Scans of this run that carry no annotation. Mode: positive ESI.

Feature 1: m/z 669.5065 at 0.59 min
strong (>30%): 602.021 622.029
medium (5-30%): 393.964 477.988 540.004 582.009 604.023 621.951 623.026 640.996
weak (<5%): 308.872 541.000 581.985

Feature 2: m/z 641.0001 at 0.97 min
strong (>30%): 602.024
medium (5-30%): 518.016 519.996 539.989 562.005 582.025 603.023 617.982 641.005
weak (<5%): 248.978 301.107 385.023 398.974 542.028 599.973 601.923

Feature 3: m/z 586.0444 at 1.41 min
strong (>30%): 558.016
medium (5-30%): 232.918 243.049 351.882 355.332 391.983 393.973 455.980 475.991 538.008 542.001 557.940 559.013 586.053

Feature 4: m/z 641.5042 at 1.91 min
strong (>30%): 602.018
medium (5-30%): 435.982 455.989 518.016 538.025 539.990 542.000 562.002 582.014 583.030 603.029 619.963 637.980 639.964
weak (<5%): 604.030

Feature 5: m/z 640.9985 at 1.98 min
strong (>30%): 602.022
medium (5-30%): 455.986 518.008 562.009 582.017 603.034 604.027
weak (<5%): 233.008 393.977 601.927 637.986

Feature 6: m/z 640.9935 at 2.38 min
strong (>30%): 602.021
medium (5-30%): 413.970 455.991 517.997 582.018 583.014 603.026
weak (<5%): 138.058 212.913 329.964 538.013 637.990

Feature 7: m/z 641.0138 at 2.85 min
strong (>30%): 602.024
medium (5-30%): 290.988 339.226 373.971 455.985 460.978 518.000 542.009 562.001 582.014 603.025 637.973
weak (<5%): 307.959 319.202 476.004 538.009 538.979 619.982

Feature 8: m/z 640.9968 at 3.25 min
strong (>30%): 602.024
medium (5-30%): 271.055 393.980 518.006 539.994 542.005 582.001 583.011 603.022 617.965 622.025
weak (<5%): 287.976 340.221 455.988 562.373

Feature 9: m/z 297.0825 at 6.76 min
strong (>30%): 225.042 267.002 281.057 283.032
medium (5-30%): 207.031 209.011 223.027 226.045 227.027 248.992 249.995 250.988 264.986 265.022 266.017 268.000 269.000 282.055 282.997 283.996 284.029 285.024 286.025
weak (<5%): 281.016

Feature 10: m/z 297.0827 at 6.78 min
strong (>30%): 225.042 267.001 283.032
medium (5-30%): 207.032 208.033 223.023 226.043 227.021 229.001 248.991 249.990 265.021 266.017 267.999 269.002 281.051 282.052 284.031 285.027
weak (<5%): 192.982 205.016 209.017 247.015 250.984

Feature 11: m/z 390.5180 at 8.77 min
strong (>30%): 223.061 225.044 226.045 299.062
medium (5-30%): 149.027 149.046 167.056 207.033 224.069 227.027 228.029 281.049 283.032 283.840 284.875 299.018 300.070
weak (<5%): 139.924 227.062 291.161 347.788

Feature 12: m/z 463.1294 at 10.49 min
strong (>30%): 223.064 225.043 299.063
medium (5-30%): 167.055 207.033 224.065 226.044 227.037 266.999 281.051 282.052 283.032 285.010 300.062 301.062 355.074
weak (<5%): 149.044 208.034 209.011 268.005 284.027 297.080 302.066

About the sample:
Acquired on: maXis
Study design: Benchmark dataset of defined mixtures of four extracts (NIST human serum, two human fecal samples, tomato seedling) at different ratios, run in triplicate. Three chromatographic conditions were run on a qTOF to test ordination methods.
Run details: run type: blank
Project: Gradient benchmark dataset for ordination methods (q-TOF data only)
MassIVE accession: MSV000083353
